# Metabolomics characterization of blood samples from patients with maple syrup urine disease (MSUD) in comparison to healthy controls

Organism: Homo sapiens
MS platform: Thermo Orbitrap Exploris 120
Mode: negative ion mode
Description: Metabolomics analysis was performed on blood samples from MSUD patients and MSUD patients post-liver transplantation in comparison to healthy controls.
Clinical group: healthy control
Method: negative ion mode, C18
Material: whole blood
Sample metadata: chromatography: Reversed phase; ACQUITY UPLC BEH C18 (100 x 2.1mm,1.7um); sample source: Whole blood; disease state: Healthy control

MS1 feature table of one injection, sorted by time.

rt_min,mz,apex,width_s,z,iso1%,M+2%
1.78,616.291,3.3e5,2,1,32,-
1.78,448.212,2.2e5,2,-,-,-
1.78,297.171,1.1e5,2,-,-,-
1.78,207.103,9.0e4,6,-,-,-
1.78,624.243,8.5e4,4,-,-,-
1.78,206.941,7.7e4,3,-,-,-
1.78,311.140,7.4e4,2,-,-,-
1.78,263.129,5.5e4,3,-,-,-
1.78,162.934,3.6e5,24,-,-,-
1.78,127.113,2.8e5,2,-,-,-
1.78,446.196,6.6e4,1,-,-,-
1.78,224.093,2.7e5,2,-,-,-
1.78,257.139,1.5e5,5,-,-,-
1.78,562.243,1.5e5,6,1,32,-
1.78,245.139,1.3e5,3,-,-,-
1.78,254.623,1.0e5,2,-,-,-
1.78,180.103,9.3e4,2,-,-,-
1.78,608.284,9.0e4,7,-,-,-
1.78,553.138,8.2e4,5,-,-,-
1.78,255.160,7.9e4,17,-,-,-
1.78,531.221,6.0e4,7,-,-,-
1.78,347.208,5.3e4,3,-,-,-
1.78,511.164,5.2e4,8,-,-,-
1.78,128.960,5.1e4,9,-,-,-
1.79,227.129,3.3e5,5,-,-,-
1.79,582.269,1.7e5,5,-,-,-
1.79,485.148,1.6e5,5,-,-,-
1.79,331.133,1.1e5,3,-,-,-
1.79,203.108,1.0e5,1,-,-,-
1.79,195.103,9.8e4,4,-,-,-
1.79,341.114,7.5e4,1,-,-,-
1.79,632.247,6.7e4,9,-,-,-
1.79,206.947,5.9e4,16,-,-,-
1.79,223.098,5.7e4,9,-,-,-
1.79,160.943,5.3e4,3,-,-,-
1.79,253.112,5.3e4,1,-,-,-
1.79,456.224,5.2e4,7,-,-,-
1.79,460.212,5.2e4,1,-,-,-
1.79,274.112,5.2e4,1,-,-,-
1.79,142.925,6.7e5,19,-,-,-
1.79,197.118,2.7e5,2,-,-,-
1.79,215.129,2.7e5,2,1,14,-
1.79,157.945,1.6e5,25,-,-,-
1.79,241.145,1.3e5,4,-,-,-
1.79,618.307,9.2e4,3,-,-,-
1.79,255.124,7.2e4,10,-,-,-
1.79,342.101,7.0e4,2,-,-,-
1.79,440.178,6.5e4,2,-,-,-
1.79,498.192,6.4e4,2,-,-,-
1.80,301.202,1.4e5,2,-,-,-
1.80,472.212,6.2e4,2,-,-,-
1.80,213.113,4.8e5,2,1,13,-
1.80,502.223,2.4e5,2,1,25,-
1.80,357.155,5.5e4,4,-,-,-
1.80,473.148,5.3e4,3,-,-,-
1.80,387.203,5.1e4,5,-,-,-
1.81,160.939,3.3e5,21,-,-,-
1.81,537.144,1.7e5,6,-,-,-
1.81,265.112,1.4e5,2,-,-,-
1.81,297.134,1.3e5,3,-,-,-
1.81,283.155,1.2e5,6,-,-,-
1.81,610.300,1.0e5,5,-,-,-
1.81,401.218,9.1e4,8,-,-,-
1.81,213.023,7.8e4,4,-,-,-
1.81,432.224,5.6e4,4,-,-,-
1.81,369.228,4.2e5,6,1,21,-
1.81,173.118,3.6e5,2,-,-,-
1.81,205.942,2.9e5,20,-,-,-
1.81,221.118,2.1e5,3,-,-,-
1.81,580.253,1.9e5,6,1,30,-
1.81,259.028,9.6e4,2,-,-,-
1.81,99.045,9.1e4,6,-,-,-
1.81,182.989,8.8e4,6,-,-,-
1.81,352.086,8.5e4,2,-,-,-
1.81,609.251,7.1e4,4,-,-,-
1.81,570.249,5.5e4,4,-,-,-
1.81,257.013,5.5e4,1,-,-,-
1.82,566.274,1.8e5,7,1,36,-
1.82,175.021,8.8e4,26,-,-,-
1.82,392.216,6.1e4,8,-,-,-
1.82,337.133,5.9e4,1,-,-,-
1.82,226.128,5.8e4,13,-,-,-
1.82,525.180,5.8e4,9,-,-,-
1.82,383.208,4.7e5,7,1,24,-
1.82,257.176,3.6e5,2,1,17,-
1.82,483.133,2.5e5,7,1,29,-
1.82,539.159,1.8e5,8,-,-,-
1.82,469.153,1.5e5,3,1,21,-
1.82,590.274,1.3e5,8,-,-,-
1.82,601.323,8.9e4,1,-,-,-
1.82,413.255,7.7e4,5,-,-,-
1.82,628.347,7.6e4,2,-,-,-
1.82,467.229,7.2e4,6,-,-,-
1.82,129.092,6.9e4,6,-,-,-
1.82,470.204,6.1e4,4,-,-,-
1.82,237.077,5.3e4,1,-,-,-
1.82,233.085,5.1e4,2,-,-,-
1.82,205.123,4.1e5,2,1,16,-
1.82,608.248,2.4e5,4,-,-,-
1.82,169.087,2.0e5,5,-,-,-
1.82,517.175,1.3e5,3,-,-,-
1.82,216.106,1.1e5,2,-,-,-
1.82,446.204,9.1e4,5,-,-,-
1.82,131.947,8.1e4,7,-,-,-
1.82,445.244,7.7e4,8,-,-,-
1.82,526.279,7.2e4,2,-,-,-
1.82,326.205,5.9e4,11,-,-,-
1.82,117.021,5.4e4,13,-,-,-
1.83,259.112,6.6e5,2,1,13,-
1.83,199.134,4.3e5,2,1,11,-
1.83,391.213,2.7e5,7,-,-,-
1.83,165.041,2.3e5,2,-,-,-
1.83,136.040,1.7e5,3,-,-,-
1.83,287.223,1.2e5,2,-,-,-
1.83,202.948,1.1e5,2,-,-,-
1.83,359.037,1.0e5,2,-,-,-
1.83,462.228,9.7e4,2,-,-,-
1.83,269.139,8.2e4,9,-,-,-
1.83,222.077,6.4e4,4,-,-,-
1.83,413.201,6.1e4,2,-,-,-
1.83,289.166,5.5e4,5,-,-,-
1.83,331.176,5.1e4,12,-,-,-
1.83,500.207,4.9e5,2,1,22,-
1.83,329.233,4.8e5,3,1,21,-
1.83,185.118,4.2e5,3,1,9,-
1.83,393.228,3.4e5,8,-,-,-
1.83,223.134,2.4e5,5,-,-,-
1.83,626.331,9.0e4,4,1,41,-
1.83,138.020,8.8e4,4,-,-,-
1.83,513.144,7.9e4,5,-,-,-
1.83,429.159,5.5e4,2,-,-,-
1.83,501.180,5.3e4,4,-,-,-
1.83,524.263,5.3e4,4,-,-,-
1.83,429.213,5.1e4,4,-,-,-
1.84,474.228,1.2e5,3,-,-,-
1.84,236.096,7.3e4,2,-,-,-
1.84,209.155,7.0e4,3,-,-,-
1.84,540.162,5.5e4,8,-,-,-
1.84,215.165,2.6e5,2,-,-,-
1.84,515.159,2.5e5,5,1,32,-
1.84,253.145,1.9e5,3,-,-,-
1.84,165.092,1.7e5,3,-,-,-
1.84,411.239,1.4e5,11,-,-,-
1.84,427.143,1.1e5,3,-,-,-
1.84,449.128,9.7e4,10,-,-,-
1.84,521.148,9.4e4,9,-,-,-
1.84,588.258,8.4e4,9,-,-,-
1.84,311.186,7.1e4,8,-,-,-
1.84,511.145,6.8e4,2,-,-,-
1.84,258.117,5.8e4,4,-,-,-
1.85,467.138,6.9e5,4,1,28,-
1.85,255.631,3.0e5,2,2,36,-
1.85,666.326,1.9e5,4,1,29,-
1.85,443.229,1.1e5,5,-,-,-
1.85,512.269,9.0e4,2,-,-,-
1.85,329.114,8.7e4,2,-,-,-
1.85,229.942,7.0e4,8,-,-,-
1.85,223.028,6.9e4,3,-,-,-
1.85,280.622,6.9e4,2,-,-,-
1.85,465.144,5.8e4,4,-,-,-
1.85,652.310,5.6e4,5,-,-,-
1.85,564.258,7.2e5,4,1,28,-
1.85,246.905,6.0e5,2,-,-,-
1.85,244.908,5.7e5,2,-,-,-
1.85,430.208,2.4e5,4,1,26,-
1.85,491.138,1.9e5,2,-,-,-
1.85,248.902,1.5e5,2,-,-,-
1.85,268.983,1.3e5,2,-,-,-
1.85,592.253,1.1e5,6,-,-,-
1.85,411.220,9.9e4,3,-,-,-
1.85,143.925,8.8e4,27,-,-,-
1.85,174.024,8.6e4,19,-,-,-
1.85,461.066,7.0e4,2,-,-,-
1.85,269.176,6.3e4,11,-,-,-
1.85,285.134,6.3e4,12,-,-,-
1.85,251.129,5.9e4,6,-,-,-
1.85,599.251,5.8e4,2,-,-,-
1.86,220.941,1.5e5,2,-,-,-
1.86,465.122,1.5e5,8,1,31,-
1.86,312.973,1.1e5,1,-,-,-
1.86,394.232,1.0e5,7,-,-,-
1.86,281.139,7.2e4,5,-,-,-
1.86,297.040,7.2e4,2,-,-,-
1.86,315.139,7.0e4,2,-,-,-
1.86,366.200,6.4e4,11,-,-,-
1.86,343.176,6.1e4,10,-,-,-
1.86,367.158,7.0e5,2,1,23,-
1.86,222.938,9.4e4,1,-,-,-
1.86,449.217,7.0e4,8,-,-,-
1.87,493.154,2.8e5,2,1,31,-
1.87,343.213,1.4e5,4,-,-,-
1.87,594.305,7.4e4,7,-,-,-
1.87,369.219,5.9e4,4,-,-,-
1.87,340.153,5.6e4,2,-,-,-
1.87,169.123,5.2e4,2,-,-,-
1.87,187.134,2.5e5,3,-,-,-
1.87,213.150,1.9e5,11,-,-,-
1.87,209.118,1.9e5,6,-,-,-
1.87,271.109,1.6e5,2,-,-,-
1.87,546.248,1.1e5,7,-,-,-
